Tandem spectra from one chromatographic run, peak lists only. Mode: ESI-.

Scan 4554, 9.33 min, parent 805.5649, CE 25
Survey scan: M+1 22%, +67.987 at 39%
{"mass_to_charge": [116.840, 119.899, 255.231, 256.235, 257.239, 279.231, 280.234, 281.237, 440.401, 482.317, 510.412, 624.438, 744.549, 745.546, 803.134], "intensity": [85, 94, 377, 318, 245, 925, 1000, 598, 106, 117, 103, 106, 303, 825, 107]}

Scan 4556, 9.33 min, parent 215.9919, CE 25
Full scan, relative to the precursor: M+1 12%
{"mass_to_charge": [144.007, 215.992], "intensity": [24, 1000]}

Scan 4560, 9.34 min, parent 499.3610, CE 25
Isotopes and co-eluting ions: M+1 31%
{"mass_to_charge": [125.095, 187.096, 243.122, 255.231, 261.133, 430.016, 499.364], "intensity": [984, 505, 538, 1000, 590, 69, 628]}

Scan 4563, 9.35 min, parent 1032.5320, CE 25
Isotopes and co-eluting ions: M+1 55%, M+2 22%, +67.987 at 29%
{"mass_to_charge": [112.984, 132.953, 180.972, 248.958, 479.345, 623.907], "intensity": [1000, 56, 115, 59, 65, 70]}

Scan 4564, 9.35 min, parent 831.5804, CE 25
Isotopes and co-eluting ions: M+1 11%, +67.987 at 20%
{"mass_to_charge": [110.932, 131.158, 144.885, 160.031, 275.704, 279.231, 280.234, 281.241, 282.248, 283.254, 626.842, 769.548, 770.555, 771.560], "intensity": [91, 93, 81, 76, 83, 935, 1000, 854, 506, 317, 90, 87, 261, 858]}

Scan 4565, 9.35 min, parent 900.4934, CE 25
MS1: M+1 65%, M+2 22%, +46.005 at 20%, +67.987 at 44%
{"mass_to_charge": [112.984, 152.994, 283.262, 303.230, 419.253, 459.254, 546.276, 729.210, 745.470, 764.523, 832.508, 854.478, 900.497], "intensity": [140, 234, 268, 204, 252, 104, 268, 78, 136, 119, 1000, 385, 284]}

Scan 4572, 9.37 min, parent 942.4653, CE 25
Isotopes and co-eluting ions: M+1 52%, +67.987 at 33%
{"mass_to_charge": [112.984, 158.977, 255.231, 303.231, 452.276, 539.763, 542.172, 578.076, 709.964, 738.504, 806.491, 893.552], "intensity": [270, 74, 326, 1000, 99, 44, 47, 43, 43, 855, 149, 51]}

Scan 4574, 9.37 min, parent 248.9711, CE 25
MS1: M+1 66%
{"mass_to_charge": [110.929, 112.984, 180.911, 205.085, 248.971], "intensity": [10, 257, 69, 11, 1000]}

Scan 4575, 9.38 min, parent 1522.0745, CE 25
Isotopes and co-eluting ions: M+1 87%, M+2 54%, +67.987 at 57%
{"mass_to_charge": [77.130, 82.956, 98.564, 110.925, 138.280, 143.975, 255.230, 256.753, 259.243, 278.417, 301.552, 303.231, 304.234, 334.974, 738.507, 739.507], "intensity": [73, 74, 74, 78, 94, 72, 300, 86, 82, 80, 310, 1000, 117, 86, 557, 134]}

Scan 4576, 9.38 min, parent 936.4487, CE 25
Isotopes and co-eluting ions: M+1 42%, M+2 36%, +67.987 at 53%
{"mass_to_charge": [110.932, 146.959, 174.954, 218.749, 255.231, 297.999, 303.231, 316.026, 424.274, 433.188, 479.459, 536.228, 579.032, 584.228, 868.458], "intensity": [68, 61, 340, 52, 61, 93, 154, 68, 51, 90, 56, 193, 52, 118, 1000]}

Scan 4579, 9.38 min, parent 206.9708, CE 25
{"mass_to_charge": [118.991, 162.981, 164.894, 206.971], "intensity": [155, 1000, 31, 421]}

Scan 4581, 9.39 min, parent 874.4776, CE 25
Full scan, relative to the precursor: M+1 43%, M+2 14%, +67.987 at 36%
{"mass_to_charge": [112.984, 255.231, 259.241, 303.231, 452.275, 738.503, 806.485], "intensity": [56, 345, 50, 1000, 95, 771, 77]}

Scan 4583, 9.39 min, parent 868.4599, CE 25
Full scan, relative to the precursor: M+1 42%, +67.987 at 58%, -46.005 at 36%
{"mass_to_charge": [94.876, 126.903, 255.231, 279.988, 297.998, 303.230, 375.160, 385.189, 419.152, 433.189, 536.229, 584.228, 832.504, 868.461], "intensity": [44, 54, 91, 56, 240, 307, 57, 53, 48, 292, 349, 179, 105, 1000]}

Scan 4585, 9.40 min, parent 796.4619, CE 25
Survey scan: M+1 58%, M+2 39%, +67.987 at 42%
{"mass_to_charge": [152.038, 207.262, 255.231, 259.242, 293.958, 303.231, 323.379, 361.189, 452.273, 738.502, 796.462], "intensity": [39, 41, 292, 45, 42, 1000, 38, 55, 76, 291, 416]}

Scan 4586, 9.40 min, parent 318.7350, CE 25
{"mass_to_charge": [126.903, 174.954, 254.880, 318.735], "intensity": [17, 20, 15, 1000]}

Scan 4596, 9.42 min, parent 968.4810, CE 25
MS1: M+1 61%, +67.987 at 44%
{"mass_to_charge": [77.088, 80.105, 112.984, 124.026, 140.010, 217.083, 281.247, 303.231, 478.292, 764.517, 832.502, 900.497, 958.859], "intensity": [57, 57, 419, 62, 70, 57, 316, 1000, 142, 853, 434, 144, 65]}

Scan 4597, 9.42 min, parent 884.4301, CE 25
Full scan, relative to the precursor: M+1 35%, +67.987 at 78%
{"mass_to_charge": [96.958, 126.903, 130.094, 152.997, 168.021, 295.339, 303.231, 394.901, 508.210, 552.197, 600.196, 604.327, 630.672, 792.422], "intensity": [1000, 176, 76, 82, 95, 97, 154, 82, 221, 438, 144, 83, 88, 326]}

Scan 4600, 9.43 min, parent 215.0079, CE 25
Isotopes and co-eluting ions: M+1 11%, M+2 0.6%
{"mass_to_charge": [214.958, 215.008], "intensity": [8, 1000]}

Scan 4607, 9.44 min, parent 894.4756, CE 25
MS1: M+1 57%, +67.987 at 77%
{"mass_to_charge": [112.984, 126.903, 281.249, 297.999, 303.232, 411.202, 433.188, 509.056, 562.242, 584.226, 894.478], "intensity": [272, 112, 89, 190, 249, 61, 241, 44, 386, 188, 1000]}

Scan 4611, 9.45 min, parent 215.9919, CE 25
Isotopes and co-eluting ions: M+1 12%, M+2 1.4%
{"mass_to_charge": [144.007, 215.992], "intensity": [22, 1000]}

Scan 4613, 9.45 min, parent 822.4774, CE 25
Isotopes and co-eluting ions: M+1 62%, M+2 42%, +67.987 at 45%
{"mass_to_charge": [259.241, 281.246, 303.231, 478.290, 525.364, 663.907, 672.956, 764.517, 822.480], "intensity": [68, 327, 1000, 67, 33, 34, 37, 363, 392]}

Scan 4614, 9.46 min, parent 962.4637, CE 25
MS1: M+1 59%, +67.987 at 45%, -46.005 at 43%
{"mass_to_charge": [110.933, 112.984, 146.959, 174.954, 278.335, 279.988, 298.001, 303.231, 411.205, 433.189, 562.242, 584.229, 894.479], "intensity": [45, 85, 56, 340, 48, 81, 105, 175, 52, 166, 191, 92, 1000]}

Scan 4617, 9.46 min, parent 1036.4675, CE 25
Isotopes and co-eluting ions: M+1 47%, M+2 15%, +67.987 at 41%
{"mass_to_charge": [109.878, 112.984, 180.971, 203.003, 230.208, 234.946, 281.245, 303.232, 348.162, 406.372, 669.416, 680.405, 764.520, 832.507], "intensity": [100, 601, 157, 104, 142, 89, 240, 736, 93, 121, 111, 110, 1000, 377]}

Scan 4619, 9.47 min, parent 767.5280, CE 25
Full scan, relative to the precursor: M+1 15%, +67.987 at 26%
{"mass_to_charge": [110.937, 140.010, 196.035, 259.241, 260.244, 261.248, 281.247, 282.250, 283.252, 284.256, 303.231, 304.234, 305.237, 306.240, 479.294, 480.296, 481.295, 765.501, 767.528], "intensity": [32, 73, 42, 48, 50, 36, 299, 473, 252, 84, 608, 1000, 718, 183, 53, 81, 43, 32, 479]}

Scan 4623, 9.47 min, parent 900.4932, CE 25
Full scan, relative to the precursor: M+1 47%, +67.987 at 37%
{"mass_to_charge": [112.984, 259.241, 281.247, 303.231, 478.290, 764.519, 832.504], "intensity": [66, 40, 344, 1000, 99, 697, 130]}

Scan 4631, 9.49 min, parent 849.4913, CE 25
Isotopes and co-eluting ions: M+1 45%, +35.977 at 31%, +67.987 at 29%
{"mass_to_charge": [281.246, 291.109, 303.230, 304.233, 335.947, 390.215, 532.200, 764.521, 765.523, 849.501], "intensity": [424, 144, 1000, 265, 127, 149, 127, 262, 202, 376]}

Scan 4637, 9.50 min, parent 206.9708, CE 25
{"mass_to_charge": [118.991, 162.981, 206.971], "intensity": [148, 1000, 455]}

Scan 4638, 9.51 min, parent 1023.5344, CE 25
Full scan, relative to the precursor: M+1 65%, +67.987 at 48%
{"mass_to_charge": [102.955, 241.010, 283.262, 305.248, 315.045, 419.255, 581.307, 603.285, 887.560, 887.759], "intensity": [55, 139, 125, 160, 33, 94, 83, 35, 1000, 51]}

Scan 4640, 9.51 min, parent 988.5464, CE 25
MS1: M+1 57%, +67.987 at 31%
{"mass_to_charge": [112.984, 180.970, 312.941, 553.787, 676.218, 685.220, 686.233, 811.064], "intensity": [1000, 92, 67, 58, 107, 65, 90, 63]}

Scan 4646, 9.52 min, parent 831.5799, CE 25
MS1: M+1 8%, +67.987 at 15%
{"mass_to_charge": [168.042, 255.231, 256.235, 257.236, 279.230, 305.246, 306.250, 307.253, 308.255, 481.309, 482.311, 769.550, 770.555, 771.561, 818.555], "intensity": [61, 286, 321, 122, 33, 688, 1000, 578, 153, 37, 53, 44, 174, 738, 33]}

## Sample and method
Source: Mus musculus
MS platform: Thermo Q Exactive Plus Orbitrap
Sample: method: negative mode, reversed phase C18; time: 16 weeks; genotype: LBP overexpression knock-in (LBP KI/KI); material: liver; treatment: high-fat diet; chromatography: Reversed phase; ACQUITY UPLC CSH C18 (100 x 2.1mm,1.7um)
Project: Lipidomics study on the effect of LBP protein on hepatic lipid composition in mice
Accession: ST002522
